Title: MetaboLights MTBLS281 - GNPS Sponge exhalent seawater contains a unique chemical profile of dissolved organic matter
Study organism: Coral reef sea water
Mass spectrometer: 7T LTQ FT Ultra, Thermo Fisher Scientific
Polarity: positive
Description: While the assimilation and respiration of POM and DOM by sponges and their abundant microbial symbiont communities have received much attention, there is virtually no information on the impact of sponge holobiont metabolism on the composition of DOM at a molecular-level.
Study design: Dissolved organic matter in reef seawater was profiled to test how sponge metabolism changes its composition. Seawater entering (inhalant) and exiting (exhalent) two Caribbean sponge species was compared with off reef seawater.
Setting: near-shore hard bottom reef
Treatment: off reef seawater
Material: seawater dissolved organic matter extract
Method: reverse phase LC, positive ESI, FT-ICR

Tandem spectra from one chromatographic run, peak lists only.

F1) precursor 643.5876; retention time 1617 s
#mass/charge|relative abundance %
311.1640|32
474.1535|34
520.3774|37
526.9495|27
564.3698|26
569.4961|39
582.2755|38
584.2611|34
585.4457|36
599.3875|49
600.1896|37
624.8965|72
625.4558|100
626.5696|46

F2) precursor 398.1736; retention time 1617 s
#mass/charge|relative abundance %
226.0704|7
310.2594|7
324.1571|7
336.3000|6
338.2269|7
352.3481|18
353.2949|9
354.1494|10
362.1159|15
367.2121|6
370.2515|17
371.2901|7
380.1928|100
381.1187|10

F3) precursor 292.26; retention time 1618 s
#mass/charge|relative abundance %
219.1519|100
221.1091|5
230.1863|5
232.1449|7
246.0517|18
247.1373|6
249.1361|5
250.1265|7
251.1811|7
256.2990|5
264.1162|7
265.1562|6
274.1018|52
275.0539|11

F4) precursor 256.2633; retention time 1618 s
#mass/charge|relative abundance %
87.9227|19
101.9566|15
116.0236|7
186.1876|3
196.1216|4
200.0474|4
210.0556|6
212.0043|3
214.0336|5
228.1748|7
229.2396|8
238.1779|15
239.1179|7
256.2619|100

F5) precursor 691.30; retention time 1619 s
#mass/charge|relative abundance %
357.1480|100
646.1478|6
672.2645|11
672.8320|5
673.4012|16

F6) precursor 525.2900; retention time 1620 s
#mass/charge|relative abundance %
349.2961|4
357.2367|5
462.7809|4
466.2691|5
479.3988|4
481.2288|16
482.2669|5
489.1224|3
493.1532|4
497.9982|4
506.2695|7
507.2577|31
508.3088|10
525.2927|100

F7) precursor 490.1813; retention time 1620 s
#mass/charge|relative abundance %
320.3403|20
329.0869|30
357.2359|23
429.2628|39
443.1633|22
444.2772|24
445.4499|29
446.2018|21
453.2135|23
454.1555|36
461.3697|23
471.2317|79
472.1830|100
473.2002|42

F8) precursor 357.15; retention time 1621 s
#mass/charge|relative abundance %
297.1462|18
298.2159|15
300.2002|10
311.2752|10
312.1783|19
313.2071|23
314.1455|20
315.1214|76
316.2272|12
329.2258|18
333.2043|16
338.2091|25
339.1375|100
340.1437|27

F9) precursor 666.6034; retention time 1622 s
#mass/charge|relative abundance %
358.1980|23
503.6605|18
553.3047|17
587.2919|19
602.3057|23
605.5238|33
610.4410|17
623.2472|20
623.9234|20
630.3865|28
631.1479|18
647.7158|27
648.3376|100
649.2774|72

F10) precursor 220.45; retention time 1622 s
#mass/charge|relative abundance %
161.0100|14
161.9989|23
164.0883|15
174.0644|15
174.9852|11
175.9892|18
177.0142|16
178.0138|27
179.0604|23
192.0397|29
193.0914|17
202.0974|100
203.0505|73
204.2022|24

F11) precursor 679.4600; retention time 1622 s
#mass/charge|relative abundance %
345.0682|39
351.1305|20
357.2936|31
505.8699|24
534.2766|22
583.1662|25
599.2582|25
607.4973|20
621.3617|32
622.2210|21
644.4428|20
661.2420|100
662.4163|39
676.3908|21

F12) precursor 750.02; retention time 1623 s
#mass/charge|relative abundance %
355.9966|14
411.1020|9
414.3156|9
621.4736|11
626.8749|11
686.8021|13
691.2853|100
692.3423|25
704.5192|16
705.3018|8
706.5400|20
713.2930|11
731.4207|30
732.5110|25

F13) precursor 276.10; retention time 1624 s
#mass/charge|relative abundance %
202.1910|14
216.1053|15
217.0456|9
218.0082|9
230.1353|17
231.0238|10
232.1923|16
234.1916|12
247.0969|9
248.1704|15
257.1100|15
258.1441|100
259.0082|13
261.1785|14

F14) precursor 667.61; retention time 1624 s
#mass/charge|relative abundance %
304.1138|35
355.1568|31
357.4428|47
491.2914|23
525.2261|25
554.0289|22
594.3491|24
607.4536|23
624.1596|28
639.3836|55
649.0175|100
649.9611|52
651.3519|22
659.4686|22

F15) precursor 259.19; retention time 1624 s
#mass/charge|relative abundance %
198.9779|6
200.0776|10
202.1550|5
213.0442|6
214.1671|6
215.0836|8
216.1062|7
217.0047|8
229.1267|6
230.0826|6
231.1287|16
240.1524|6
241.0963|100
242.1315|14

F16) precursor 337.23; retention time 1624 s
#mass/charge|relative abundance %
277.1854|11
278.1389|11
279.0861|9
291.1042|16
292.1316|8
293.1728|10
294.1222|7
295.2370|14
296.0295|7
301.0080|7
309.2102|19
310.1621|9
319.1323|100
320.0528|31

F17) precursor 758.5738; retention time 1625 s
#mass/charge|relative abundance %
303.2054|24
398.0987|26
425.2161|40
442.2127|22
456.0755|25
582.4652|23
612.1885|38
639.5162|61
695.4115|26
713.1253|52
722.4017|30
731.5186|34
740.4091|71
741.2557|100

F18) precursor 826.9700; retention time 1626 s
#mass/charge|relative abundance %
365.1775|38
425.3193|33
448.9101|34
523.0682|49
571.8011|29
620.1138|26
650.7048|54
685.3892|29
698.3004|25
706.0151|28
771.1664|26
783.3548|42
808.2548|100
808.8160|27

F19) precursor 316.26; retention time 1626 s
#mass/charge|relative abundance %
185.1084|12
186.0339|14
241.0743|35
242.0167|100
256.0923|7
258.8009|9
260.0676|15
270.0462|7
271.0084|4
272.0844|11
288.1773|7
289.0706|4
298.1460|40
299.0706|11

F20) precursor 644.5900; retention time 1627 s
#mass/charge|relative abundance %
484.1196|28
512.5527|28
519.0642|32
546.7168|28
576.3532|30
585.8254|29
599.3932|32
601.3358|56
602.3650|45
608.3555|43
613.1198|28
625.9580|30
626.5180|73
627.2146|100

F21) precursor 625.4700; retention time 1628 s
#mass/charge|relative abundance %
369.3019|10
373.1718|100
391.1334|27
437.2122|10
463.0236|9
489.2704|8
493.3313|11
567.0246|8
579.2928|10
580.1645|12
588.9593|14
607.3070|61
608.3301|33
625.4656|55

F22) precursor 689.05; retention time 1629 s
#mass/charge|relative abundance %
329.3443|21
333.0937|24
414.8801|23
433.1855|23
486.1905|30
501.0604|18
559.0219|18
561.4815|21
563.2983|40
644.2095|37
645.6454|24
653.5077|30
670.2982|100
671.2103|99

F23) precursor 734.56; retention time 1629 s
#mass/charge|relative abundance %
383.2877|36
400.2678|55
403.2187|30
404.3618|36
421.1078|33
425.3389|42
440.2007|31
473.7575|51
529.0286|31
676.2864|33
698.6681|30
715.7867|50
716.3386|100
717.1738|80

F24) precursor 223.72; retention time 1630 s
#mass/charge|relative abundance %
163.0808|18
164.1005|32
164.9677|33
168.1307|19
177.0914|20
178.0683|23
179.0287|29
180.0580|16
181.9486|30
182.9551|56
195.1199|20
196.0292|25
205.1269|100
206.0581|85

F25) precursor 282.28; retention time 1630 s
#mass/charge|relative abundance %
133.9834|10
149.1918|8
222.2483|10
223.1126|10
226.2617|8
236.2301|22
238.1168|14
239.1598|10
240.0991|10
241.0731|13
247.1503|72
254.1272|18
264.0622|85
265.2045|100

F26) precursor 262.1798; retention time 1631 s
#mass/charge|relative abundance %
188.0887|10
190.0585|13
202.0264|14
203.1428|15
204.0846|8
216.1315|16
217.1339|11
218.0958|15
219.1456|11
220.1194|19
233.1320|8
234.1184|20
244.1524|100
245.1224|23

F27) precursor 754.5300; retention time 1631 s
#mass/charge|relative abundance %
310.1754|6
422.4386|6
571.3550|18
578.4993|11
585.1368|5
608.2097|7
680.5244|4
695.5116|100
711.1241|6
736.1981|24

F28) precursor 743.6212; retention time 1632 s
#mass/charge|relative abundance %
345.3315|22
386.2584|16
407.1356|22
485.2221|30
509.0333|27
579.3638|18
683.6072|25
686.6416|16
696.8691|22
697.4853|16
707.2814|23
711.2332|17
725.2996|100
726.4626|37

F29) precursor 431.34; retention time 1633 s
#mass/charge|relative abundance %
371.1160|5
373.1999|4
385.0064|8
387.1478|5
388.1823|6
389.1143|7
395.3685|5
403.0581|9
404.1364|6
413.2642|100
414.2107|22

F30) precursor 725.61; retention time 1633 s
#mass/charge|relative abundance %
328.0095|25
413.1658|100
419.0022|38
426.3558|31
430.9799|68
463.5065|24
653.3923|38
667.4060|26
679.4250|48
681.1980|59
683.2204|51
689.4536|32
707.2704|29
708.2031|36
